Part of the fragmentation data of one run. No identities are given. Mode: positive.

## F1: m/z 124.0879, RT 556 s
ProductMz	Abund
122.967	2739
123.968	2233
124.090	10000
124.117	4851

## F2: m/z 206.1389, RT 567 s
ProductMz	Abund
76.076	8619
90.979	7873
102.060	8727
159.019	10000

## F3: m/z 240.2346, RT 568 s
ProductMz	Abund
183.858	441
198.226	2024
208.924	361
240.232	10000

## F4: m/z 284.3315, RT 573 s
ProductMz	Abund
107.968	2493
228.124	2219
284.333	10000

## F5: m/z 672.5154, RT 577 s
ProductMz	Abund
300.299	477
604.465	524
604.530	10000
605.524	4700
605.590	677
606.529	1230
606.789	620
607.528	410

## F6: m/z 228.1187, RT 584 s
ProductMz	Abund
103.416	513
228.119	10000

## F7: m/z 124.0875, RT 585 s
ProductMz	Abund
123.093	2164
124.088	10000
124.308	767
124.576	466

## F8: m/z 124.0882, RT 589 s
ProductMz	Abund
109.396	425
124.089	10000

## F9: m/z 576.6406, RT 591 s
ProductMz	Abund
228.120	760
279.913	1043
378.921	626
378.965	1237
392.799	343
411.042	268
448.965	403
573.605	551
574.611	1445
576.644	10000

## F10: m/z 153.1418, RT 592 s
ProductMz	Abund
152.104	2786
152.118	2849
153.070	1981
153.113	2942
153.140	10000

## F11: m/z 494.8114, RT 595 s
ProductMz	Abund
210.084	7173
270.313	5436
288.802	6849
298.931	5653
317.805	5653
322.917	2064
340.883	10000
348.214	5871
363.792	3913
372.734	7609
441.798	8911
458.923	6084
471.794	9236
489.798	5760
489.828	8258

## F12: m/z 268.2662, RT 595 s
ProductMz	Abund
80.947	4906
169.063	10000
208.886	5000
226.246	4721
227.105	1574

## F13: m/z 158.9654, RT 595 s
ProductMz	Abund
90.979	10000
128.885	773
158.962	4893

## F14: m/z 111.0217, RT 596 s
ProductMz	Abund
110.072	1354
110.097	624
110.944	762
111.021	1061
111.055	600
111.092	10000
111.124	243

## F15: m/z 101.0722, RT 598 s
ProductMz	Abund
83.088	1006
89.003	761
101.072	10000

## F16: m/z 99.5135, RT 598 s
ProductMz	Abund
74.938	1538
77.996	2325
79.004	1853
83.996	1678
85.995	2185
87.004	4072
88.006	10000
89.004	5596
90.004	2098
92.951	1171
96.012	3008
97.011	9019
98.007	5488

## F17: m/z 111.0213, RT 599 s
ProductMz	Abund
78.000	462
79.000	437
82.998	216
83.999	450
87.005	1451
88.005	1090
89.003	651
90.008	914
91.010	751
92.008	228
93.005	242
97.009	856
97.952	238
98.007	634
98.963	312
99.013	1715
100.013	2859
109.017	444
111.021	10000

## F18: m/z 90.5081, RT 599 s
ProductMz	Abund
77.999	1190
78.010	1055
79.001	6274
80.001	770
82.997	1716
83.996	2119
87.006	5303
88.006	10000
89.003	3225

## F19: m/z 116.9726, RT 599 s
ProductMz	Abund
74.940	5960
76.934	6975
96.011	5406
98.960	4950
104.944	4599
106.948	4245
108.961	10000
110.954	4346
116.973	6772

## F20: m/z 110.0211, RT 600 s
ProductMz	Abund
78.000	1462
78.998	155
79.017	134
82.997	560
84.000	209
87.006	2930
88.005	406
88.024	151
89.010	163
90.008	709
90.950	160
93.930	109
96.011	377
97.005	148
98.016	521
98.955	133
99.014	2087
99.948	172
100.016	292
110.021	10000

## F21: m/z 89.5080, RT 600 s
ProductMz	Abund
78.001	1473
83.001	1801
87.004	10000
88.004	2988

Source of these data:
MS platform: maXis
Preparation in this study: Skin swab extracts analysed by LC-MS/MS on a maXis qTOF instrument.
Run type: standard
Material: Aveeno body product (lotion)
Title: skin swabs
